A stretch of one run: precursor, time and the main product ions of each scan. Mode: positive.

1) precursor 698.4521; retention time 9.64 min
mz <- c(81.0302, 87.0442, 101.0949, 145.0677, 203.1324, 228.1499, 240.9641, 277.0009, 351.8964, 393.8188, 457.2977, 529.3408, 647.9730, 660.9609, 675.9336, 676.4854, 678.4375, 687.4607, 695.9712, 696.1350, 696.4798, 698.4482)
intensity <- c(3, 18, 2, 3, 3, 4, 3, 3, 3, 3, 3, 3, 3, 3, 3, 4, 5, 3, 22, 4, 22, 100)

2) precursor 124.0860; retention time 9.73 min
mz <- c(116.9679, 124.0866)
intensity <- c(8, 100)

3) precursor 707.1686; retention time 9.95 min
mz <- c(87.0430, 117.0868, 167.0562, 175.1312, 184.0746, 203.1318, 223.0624, 225.0555, 233.1766, 285.0194, 291.2169, 297.0822, 298.0797, 299.0619, 300.0672, 301.0593, 356.0730, 361.0318, 372.1076, 374.1047, 447.1212, 707.1661)
intensity <- c(17, 4, 6, 13, 17, 4, 6, 6, 9, 4, 5, 8, 8, 6, 8, 4, 4, 5, 7, 6, 7, 100)

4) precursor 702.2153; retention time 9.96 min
mz <- c(117.0880, 149.0439, 167.0602, 184.0756, 223.0639, 225.0424, 266.9981, 285.0082, 299.0606, 355.0677, 356.0749, 357.0681, 359.0267, 371.1031, 372.1084, 429.0811, 430.0907, 445.1221, 698.4462, 698.9681, 699.4666, 699.9504)
intensity <- c(23, 23, 25, 36, 52, 70, 29, 45, 57, 82, 21, 24, 40, 100, 27, 24, 30, 45, 33, 27, 30, 27)

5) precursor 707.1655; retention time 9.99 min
mz <- c(87.0445, 117.0870, 184.0707, 203.1264, 207.0352, 223.0588, 225.0621, 226.0416, 299.0708, 301.0586, 355.0642, 356.0637, 357.0678, 371.1005, 372.1013, 373.0984, 431.0847, 446.1253, 447.1213, 448.1194, 669.1630, 707.1676)
intensity <- c(5, 3, 4, 3, 3, 3, 3, 3, 3, 3, 4, 3, 3, 5, 5, 7, 4, 6, 6, 4, 3, 100)

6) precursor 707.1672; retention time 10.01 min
mz <- c(87.0434, 117.0899, 184.0725, 203.1271, 223.0639, 225.0443, 226.0406, 266.9955, 286.0051, 299.0645, 301.0554, 355.0741, 357.0754, 371.0972, 372.1041, 373.0974, 374.0943, 431.0889, 447.1223, 521.1324, 703.5649, 707.1680)
intensity <- c(10, 4, 8, 6, 6, 6, 3, 3, 5, 6, 3, 4, 3, 7, 9, 14, 3, 5, 11, 3, 4, 100)

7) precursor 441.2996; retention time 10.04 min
mz <- c(80.9492, 107.9660, 143.9950, 170.9976, 184.0701, 184.8926, 200.8649, 204.1348, 207.1374, 211.1315, 245.1703, 272.2006, 300.7868, 324.8264, 335.8041, 385.3456, 394.8055, 395.2933, 420.7643, 434.7477, 438.4367, 441.2952)
intensity <- c(8, 8, 5, 6, 8, 12, 8, 7, 5, 7, 8, 7, 6, 8, 5, 7, 8, 10, 8, 7, 6, 100)

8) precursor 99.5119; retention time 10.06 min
mz <- c(79.9946, 88.0027, 96.9682, 97.0098)
intensity <- c(26, 100, 10, 76)

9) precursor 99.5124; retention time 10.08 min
mz <- c(79.0012, 83.0822, 88.0047, 91.0073, 97.0095, 98.0064)
intensity <- c(17, 11, 60, 18, 100, 13)

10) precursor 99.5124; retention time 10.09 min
mz <- c(88.0045, 96.9925, 97.0105, 98.0084)
intensity <- c(48, 18, 100, 32)

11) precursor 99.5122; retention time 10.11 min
mz <- c(74.9407, 88.0034, 88.9979, 97.0096, 98.0075)
intensity <- c(14, 37, 14, 100, 15)

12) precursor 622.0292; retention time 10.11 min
mz <- c(116.0850, 150.9566, 169.0498, 184.8740, 191.8981, 225.1086, 245.9091, 289.9500, 291.9969, 351.8909, 353.9633, 391.9746, 466.6794, 476.2300, 520.5488, 539.9297, 540.0001, 594.3940, 619.3593, 619.4441, 620.3693, 622.0318)
intensity <- c(8, 6, 8, 7, 6, 7, 6, 7, 6, 9, 9, 6, 7, 6, 9, 6, 11, 6, 17, 9, 17, 100)

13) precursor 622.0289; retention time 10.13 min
mz <- c(87.0431, 98.0682, 140.9612, 168.0090, 184.0629, 233.1741, 284.8115, 297.0230, 326.0584, 422.8591, 455.9859, 477.9837, 479.0322, 482.6882, 484.0938, 540.0086, 555.6623, 578.0332, 618.4173, 619.3726, 620.3749, 622.0283)
intensity <- c(7, 8, 11, 9, 8, 8, 12, 9, 8, 9, 10, 15, 8, 8, 7, 12, 9, 8, 8, 47, 31, 100)

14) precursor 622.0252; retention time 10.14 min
mz <- c(87.0394, 97.0625, 137.1063, 162.9131, 190.9012, 203.1010, 212.9226, 243.9406, 245.9301, 284.8096, 291.9324, 333.9447, 342.7708, 358.2004, 415.9885, 453.9433, 475.9395, 516.3226, 570.7468, 619.3750, 620.3716, 622.0284)
intensity <- c(8, 5, 6, 6, 9, 7, 6, 10, 5, 17, 5, 5, 7, 8, 6, 5, 6, 6, 7, 23, 11, 100)

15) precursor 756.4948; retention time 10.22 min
mz <- c(80.9492, 88.0472, 97.0655, 124.9970, 184.0751, 186.8967, 203.1272, 322.1982, 337.0983, 462.6689, 467.0364, 662.5620, 711.5571, 711.8875, 713.9651, 733.4982, 734.0007, 734.8715, 754.0103, 754.2275, 754.5235, 756.4943)
intensity <- c(3, 4, 3, 4, 20, 3, 3, 3, 3, 3, 3, 3, 3, 3, 3, 6, 4, 4, 19, 3, 21, 100)

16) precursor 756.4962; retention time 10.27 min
mz <- c(78.9993, 87.0430, 130.0416, 184.0724, 198.1179, 229.1482, 279.1562, 284.8209, 288.1908, 371.2429, 533.3361, 559.9062, 573.3663, 647.4123, 710.4799, 711.0077, 711.9378, 733.4961, 733.9857, 754.0195, 754.5193, 756.4980)
intensity <- c(2, 5, 2, 16, 2, 2, 2, 2, 2, 2, 2, 2, 2, 2, 2, 2, 3, 6, 4, 17, 11, 100)

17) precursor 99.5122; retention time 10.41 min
mz <- c(74.9364, 97.0123, 98.0122, 99.5112)
intensity <- c(17, 82, 24, 100)

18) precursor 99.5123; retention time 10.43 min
mz <- c(92.9480, 97.0096, 98.0075)
intensity <- c(17, 100, 16)

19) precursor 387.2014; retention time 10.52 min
mz <- c(80.9467, 91.0550, 95.0782, 115.9634, 121.0975, 184.8904, 190.9727, 284.8078, 292.7804, 329.8130, 340.3422, 340.7457, 342.7729, 343.1951, 343.7701, 347.9089, 385.2251, 385.2623, 385.2942, 387.1999)
intensity <- c(8, 12, 8, 11, 11, 10, 8, 8, 15, 7, 7, 9, 5, 10, 8, 10, 8, 49, 36, 100)

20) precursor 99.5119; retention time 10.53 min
mz <- c(88.0025, 97.0078, 98.0045)
intensity <- c(51, 100, 17)

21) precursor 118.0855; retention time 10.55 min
mz <- c(94.9426, 118.0860)
intensity <- c(9, 100)

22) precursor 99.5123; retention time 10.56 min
mz <- c(93.9547, 97.0072, 97.5114, 99.5124)
intensity <- c(13, 73, 50, 100)

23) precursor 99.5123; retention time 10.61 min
mz <- c(83.9982, 97.0078, 98.0072)
intensity <- c(21, 100, 60)

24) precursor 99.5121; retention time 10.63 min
mz <- c(74.9355, 88.0036, 96.9885, 97.0090)
intensity <- c(14, 20, 20, 100)

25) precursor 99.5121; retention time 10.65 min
mz <- c(74.9355, 88.0045, 97.0094)
intensity <- c(18, 22, 100)

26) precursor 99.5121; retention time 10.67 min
mz <- c(87.0058, 88.0031, 97.0114)
intensity <- c(25, 21, 100)

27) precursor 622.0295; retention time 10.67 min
mz <- c(135.9426, 190.8985, 207.9690, 245.9379, 246.9228, 284.8101, 287.9441, 297.1707, 325.0879, 331.9329, 369.1651, 373.9633, 384.7351, 393.9638, 415.9591, 458.6875, 540.0036, 555.6526, 573.3584, 619.3629, 620.3567, 622.0250)
intensity <- c(6, 11, 5, 13, 6, 11, 6, 7, 7, 6, 6, 9, 6, 9, 6, 8, 14, 7, 7, 54, 9, 100)

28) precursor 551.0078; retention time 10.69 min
mz <- c(115.9623, 133.9737, 137.9860, 184.8848, 200.1214, 218.0632, 229.1481, 319.9456, 339.1261, 467.6824, 472.0095, 485.7180, 497.2766, 525.5172, 527.9954, 528.4904, 528.9918, 530.3500, 536.9944, 537.9933, 539.5029, 540.0116)
intensity <- c(16, 24, 13, 17, 15, 11, 16, 15, 13, 11, 19, 13, 24, 19, 100, 29, 25, 11, 39, 15, 21, 13)

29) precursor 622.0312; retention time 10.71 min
mz <- c(115.9654, 140.0679, 162.9122, 175.1174, 195.0838, 212.9161, 248.9790, 252.8812, 284.8132, 309.9478, 337.0983, 349.9584, 351.9598, 540.0106, 592.0361, 595.9691, 618.8825, 619.3113, 619.3628, 619.4220, 620.3607, 622.0343)
intensity <- c(6, 5, 6, 5, 5, 8, 6, 6, 10, 7, 5, 5, 5, 12, 5, 6, 5, 6, 39, 6, 11, 100)

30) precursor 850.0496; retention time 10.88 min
mz <- c(299.9218, 675.9900, 695.9906, 807.9995, 809.0023, 809.9920, 814.5401, 850.0483)
intensity <- c(7, 6, 5, 100, 13, 5, 7, 60)

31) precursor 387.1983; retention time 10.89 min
mz <- c(80.9485, 81.0277, 135.9668, 155.9378, 184.8921, 213.0362, 244.2093, 285.8198, 322.8796, 324.1457, 328.7943, 339.3405, 350.8167, 351.8329, 357.8027, 357.8260, 363.8181, 382.7609, 385.2558, 385.3530, 385.3887, 387.1985)
intensity <- c(19, 5, 5, 10, 7, 5, 9, 9, 11, 10, 6, 6, 6, 10, 7, 7, 7, 13, 51, 6, 6, 100)

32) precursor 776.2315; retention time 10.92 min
mz <- c(82.9444, 87.0426, 200.1230, 223.0636, 266.9999, 281.0497, 285.0127, 299.0637, 301.0520, 355.0713, 356.0690, 359.0280, 360.0329, 361.0262, 371.1014, 372.1006, 416.0328, 429.0815, 445.1133, 446.1172, 693.9879, 736.0441)
intensity <- c(16, 24, 19, 24, 25, 26, 22, 71, 17, 83, 21, 100, 18, 17, 92, 73, 18, 43, 39, 21, 76, 19)

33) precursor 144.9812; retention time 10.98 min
mz <- c(117.9576, 121.9661, 123.9533, 132.9658, 135.9679, 144.9791)
intensity <- c(6, 100, 7, 6, 8, 52)

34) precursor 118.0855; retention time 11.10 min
mz <- c(94.9432, 118.0865)
intensity <- c(6, 100)

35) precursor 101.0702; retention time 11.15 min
mz <- c(89.0019, 98.0091, 98.9931, 101.0701)
intensity <- c(14, 14, 8, 100)

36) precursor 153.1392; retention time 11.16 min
mz <- c(120.9443, 136.0863, 153.1384)
intensity <- c(10, 7, 100)

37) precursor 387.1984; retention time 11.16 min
mz <- c(82.9417, 128.0816, 147.0586, 161.0334, 185.8864, 195.1684, 208.9126, 217.9186, 220.8630, 227.0230, 236.1113, 284.8202, 310.2451, 310.8149, 314.8188, 342.7889, 355.2029, 362.8187, 385.1816, 385.2510, 385.2881, 387.1965)
intensity <- c(9, 9, 9, 10, 9, 7, 8, 9, 8, 13, 8, 7, 11, 11, 7, 8, 7, 7, 12, 58, 14, 100)

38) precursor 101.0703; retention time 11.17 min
mz <- c(79.9966, 89.0004, 98.0086, 99.0049, 101.0706)
intensity <- c(3, 13, 13, 10, 100)

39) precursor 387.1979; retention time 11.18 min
mz <- c(80.9371, 80.9492, 81.0718, 109.0651, 110.0730, 162.8276, 163.9626, 213.1066, 229.0316, 257.2543, 332.7855, 339.3451, 340.0290, 342.7678, 344.7661, 356.8054, 357.8289, 362.7733, 384.9949, 385.2528, 385.3014, 387.1996)
intensity <- c(6, 6, 9, 12, 8, 10, 13, 7, 5, 9, 5, 6, 8, 9, 7, 7, 5, 6, 9, 54, 17, 100)

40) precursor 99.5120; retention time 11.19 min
mz <- c(74.9365, 88.0026, 88.0836, 97.0096)
intensity <- c(30, 22, 31, 100)

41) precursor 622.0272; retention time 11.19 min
mz <- c(83.0148, 87.0428, 121.0147, 203.9621, 245.9371, 278.8046, 282.8387, 284.7955, 284.8333, 290.8264, 316.2078, 331.9420, 339.0864, 452.7286, 454.9074, 477.9776, 515.3243, 540.0066, 619.3683, 619.5195, 620.3711, 622.0246)
intensity <- c(8, 9, 8, 8, 11, 10, 7, 9, 14, 12, 9, 12, 8, 8, 8, 10, 10, 16, 84, 7, 19, 100)

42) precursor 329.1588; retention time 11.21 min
mz <- c(162.9096, 191.0243, 196.8676, 212.8787, 232.8735, 235.8968, 240.2709, 248.9001, 254.9034, 262.8953, 263.8936, 264.8952, 280.9014, 281.8962, 284.7336, 284.8165, 285.8986, 286.9074, 288.8810, 304.6852, 327.3937, 329.1585)
intensity <- c(44, 10, 10, 11, 11, 22, 11, 17, 11, 19, 18, 9, 37, 10, 10, 30, 10, 14, 9, 14, 11, 100)

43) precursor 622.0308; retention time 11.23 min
mz <- c(146.0172, 147.0067, 190.9037, 191.8997, 228.9678, 242.9157, 253.9419, 267.9403, 284.8158, 311.9547, 383.9222, 393.9750, 477.9804, 539.9349, 557.6809, 573.3453, 585.0090, 619.3615, 620.2463, 620.3665, 620.4390, 622.0329)
intensity <- c(5, 6, 7, 5, 6, 5, 6, 6, 6, 6, 6, 6, 6, 5, 6, 6, 6, 49, 5, 16, 5, 100)

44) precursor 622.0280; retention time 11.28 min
mz <- c(162.9111, 190.9020, 194.0910, 215.0889, 216.9137, 217.0807, 229.1459, 247.8109, 273.1893, 291.2188, 300.8099, 337.0563, 340.8496, 345.9731, 396.9529, 540.0040, 573.3640, 601.5331, 619.3130, 619.3691, 620.3621, 622.0279)
intensity <- c(6, 15, 6, 6, 8, 9, 9, 10, 6, 7, 6, 6, 7, 6, 7, 10, 16, 7, 9, 70, 27, 100)

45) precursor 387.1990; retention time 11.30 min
mz <- c(80.9457, 123.0770, 135.0059, 149.0261, 161.9724, 183.0171, 190.9022, 204.9798, 219.0016, 220.8785, 274.8874, 276.7946, 277.1445, 302.8210, 302.9106, 313.1190, 318.9555, 339.1207, 341.1893, 385.2550, 387.1994)
intensity <- c(10, 8, 10, 10, 9, 6, 14, 9, 7, 11, 10, 5, 9, 6, 10, 6, 4, 9, 6, 43, 100)

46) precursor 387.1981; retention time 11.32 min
mz <- c(80.9468, 82.9373, 91.9723, 97.0992, 98.0357, 116.9706, 186.9613, 196.8582, 252.8771, 261.0311, 273.1510, 286.9651, 307.6925, 341.1887, 353.2908, 361.8172, 362.9356, 363.7696, 371.1667, 385.1314, 385.2556, 387.1988)
intensity <- c(39, 8, 11, 9, 8, 10, 7, 9, 8, 13, 8, 7, 10, 23, 9, 8, 8, 7, 8, 11, 45, 100)

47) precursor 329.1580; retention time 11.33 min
mz <- c(90.9799, 118.9589, 147.1195, 160.9100, 176.9950, 187.8730, 190.9129, 204.8725, 212.8746, 218.9088, 236.9489, 242.8515, 262.7925, 263.8871, 265.8842, 270.0307, 280.9037, 281.9005, 283.1500, 286.9032, 302.9117, 329.1570)
intensity <- c(10, 6, 8, 5, 10, 5, 8, 7, 6, 5, 6, 5, 5, 16, 5, 8, 5, 11, 6, 19, 5, 100)

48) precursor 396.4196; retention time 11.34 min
mz <- c(80.9489, 90.9828, 109.0992, 144.1372, 145.1456, 153.0289, 156.9854, 158.9660, 173.1726, 176.9758, 184.8850, 185.0617, 223.0441, 226.1163, 337.1008, 349.1923, 356.8452, 371.7844, 377.2881, 379.2975, 389.9667, 396.4191)
intensity <- c(5, 6, 5, 17, 9, 7, 5, 17, 4, 4, 5, 6, 4, 5, 5, 5, 5, 4, 8, 3, 7, 100)

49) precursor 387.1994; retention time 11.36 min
mz <- c(80.9468, 98.1091, 129.9673, 188.9116, 190.9111, 216.9225, 216.9613, 220.8626, 252.8719, 260.1721, 261.9486, 269.1338, 286.8069, 297.0789, 326.8269, 341.1997, 358.8768, 363.8310, 384.8910, 385.1914, 385.2562, 387.2017)
intensity <- c(17, 10, 6, 11, 12, 10, 7, 14, 6, 8, 7, 7, 6, 9, 8, 6, 7, 6, 6, 8, 47, 100)

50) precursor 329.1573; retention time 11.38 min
mz <- c(116.9502, 162.8969, 163.0939, 200.1346, 212.8788, 216.8720, 224.8651, 240.8804, 263.8876, 263.9075, 265.8942, 266.9910, 281.9004, 282.2975, 282.9003, 282.9888, 284.1520, 285.8955, 286.8972, 287.8990, 305.9121, 329.1588)
intensity <- c(9, 7, 7, 11, 11, 7, 8, 9, 13, 12, 7, 9, 26, 10, 9, 9, 8, 7, 9, 11, 8, 100)

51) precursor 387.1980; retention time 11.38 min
mz <- c(80.9469, 82.9434, 148.9344, 156.1400, 190.9001, 203.7748, 216.9285, 225.0388, 254.1355, 262.8630, 273.1503, 320.7961, 325.8163, 334.8367, 339.3290, 341.1971, 350.3481, 361.7665, 365.0218, 385.2549, 385.2864, 387.1956)
intensity <- c(5, 5, 5, 7, 5, 5, 5, 5, 6, 6, 6, 8, 5, 7, 6, 5, 5, 6, 8, 18, 10, 100)

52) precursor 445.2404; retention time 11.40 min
mz <- c(90.9756, 107.9520, 140.0698, 165.0334, 223.0663, 262.8802, 276.9503, 278.8207, 300.8303, 302.9340, 358.8143, 364.8166, 383.7689, 399.2398, 401.1108, 413.3758, 429.3327, 443.2955, 443.3417, 445.2429)
intensity <- c(4, 5, 7, 7, 4, 3, 4, 5, 5, 8, 3, 5, 7, 10, 5, 3, 3, 14, 5, 100)

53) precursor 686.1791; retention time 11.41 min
mz <- c(223.0648, 225.0432, 227.0366, 266.9964, 285.0056, 286.0164, 297.0793, 299.0586, 299.0966, 300.0595, 301.0575, 355.0703, 356.0628, 357.0858, 359.0254, 371.0996, 372.1052, 373.0996, 374.0706, 429.0901, 618.3275, 686.1786)
intensity <- c(35, 90, 21, 18, 36, 14, 11, 100, 11, 20, 17, 90, 19, 14, 16, 72, 18, 23, 14, 37, 12, 19)

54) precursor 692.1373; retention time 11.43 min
mz <- c(115.9641, 190.8981, 209.0081, 233.1756, 255.1563, 269.0012, 299.0925, 301.0492, 308.8433, 355.0776, 356.0683, 357.0698, 372.0949, 373.0999, 374.0967, 403.7664, 474.6814, 689.1726, 689.4388, 690.1992, 690.4512, 692.1454)
intensity <- c(6, 8, 8, 6, 6, 7, 7, 9, 7, 7, 6, 9, 13, 8, 8, 7, 8, 9, 33, 8, 15, 100)

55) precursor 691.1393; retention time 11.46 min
mz <- c(184.0771, 223.0639, 224.0600, 225.0449, 226.0563, 227.0235, 281.0547, 299.0607, 301.0665, 355.0693, 356.0680, 357.0798, 358.0777, 371.1046, 372.0982, 373.0960, 374.0857, 375.0806, 688.1831, 689.1783, 689.4611, 691.1366)
intensity <- c(5, 17, 8, 10, 5, 5, 7, 15, 9, 6, 7, 10, 6, 18, 7, 26, 4, 10, 8, 14, 7, 100)

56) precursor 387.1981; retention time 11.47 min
mz <- c(80.0212, 80.9459, 82.9429, 120.9816, 125.0878, 132.9859, 151.0481, 180.0695, 233.0000, 247.9987, 302.8362, 330.7980, 336.9344, 338.3615, 339.9459, 340.3448, 343.2001, 349.7869, 385.1064, 385.2538, 385.2850, 387.1985)
intensity <- c(9, 10, 12, 12, 12, 11, 8, 12, 10, 9, 11, 9, 11, 14, 10, 10, 9, 11, 8, 27, 18, 100)

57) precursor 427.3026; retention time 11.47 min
mz <- c(79.0654, 80.9477, 83.0834, 162.9052, 189.0170, 220.9581, 225.0947, 256.8964, 258.8697, 263.9755, 275.9136, 310.8689, 319.0804, 342.7920, 357.7953, 361.7752, 362.7901, 363.8371, 381.0310, 397.2149, 425.2706, 427.3041)
intensity <- c(12, 11, 10, 10, 9, 9, 9, 11, 9, 10, 8, 9, 10, 9, 10, 10, 9, 16, 9, 10, 10, 100)

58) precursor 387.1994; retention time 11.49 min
mz <- c(80.9482, 137.1267, 144.9934, 162.0658, 185.9830, 186.9823, 191.8979, 196.8805, 202.0070, 216.9205, 282.8300, 284.8103, 341.1256, 342.1794, 342.7661, 343.7747, 349.2760, 376.9663, 385.1600, 385.2531, 385.2968, 387.1972)
intensity <- c(18, 6, 6, 7, 4, 5, 6, 5, 6, 8, 8, 5, 5, 5, 10, 6, 5, 5, 7, 47, 20, 100)

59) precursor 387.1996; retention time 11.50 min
mz <- c(80.9377, 107.9654, 119.9792, 133.0419, 179.9865, 185.8898, 192.1799, 218.8559, 219.0694, 222.9699, 320.8650, 335.8210, 339.3424, 341.1913, 343.1336, 343.7764, 344.7759, 368.0509, 375.8457, 385.1782, 385.2567, 387.1971)
intensity <- c(8, 9, 10, 10, 12, 8, 13, 11, 8, 6, 13, 7, 16, 6, 6, 5, 14, 10, 11, 13, 38, 100)

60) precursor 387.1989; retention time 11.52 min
mz <- c(116.9695, 117.9500, 145.0146, 208.9032, 211.0302, 216.9256, 220.8437, 244.0208, 252.1175, 284.1539, 286.8532, 293.0803, 309.1632, 327.7988, 341.1622, 352.8007, 363.8243, 384.3398, 384.8203, 385.1570, 385.2565, 387.1976)
intensity <- c(6, 6, 8, 9, 5, 12, 7, 7, 6, 8, 6, 6, 11, 6, 5, 8, 5, 6, 6, 11, 51, 100)

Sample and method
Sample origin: Mus musculus
Acquired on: maXis
Study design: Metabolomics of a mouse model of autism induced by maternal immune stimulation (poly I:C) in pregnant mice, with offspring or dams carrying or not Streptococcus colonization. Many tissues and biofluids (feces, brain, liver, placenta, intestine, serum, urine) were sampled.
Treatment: poly I:C, no Streptococcus
Material: fluid
Title: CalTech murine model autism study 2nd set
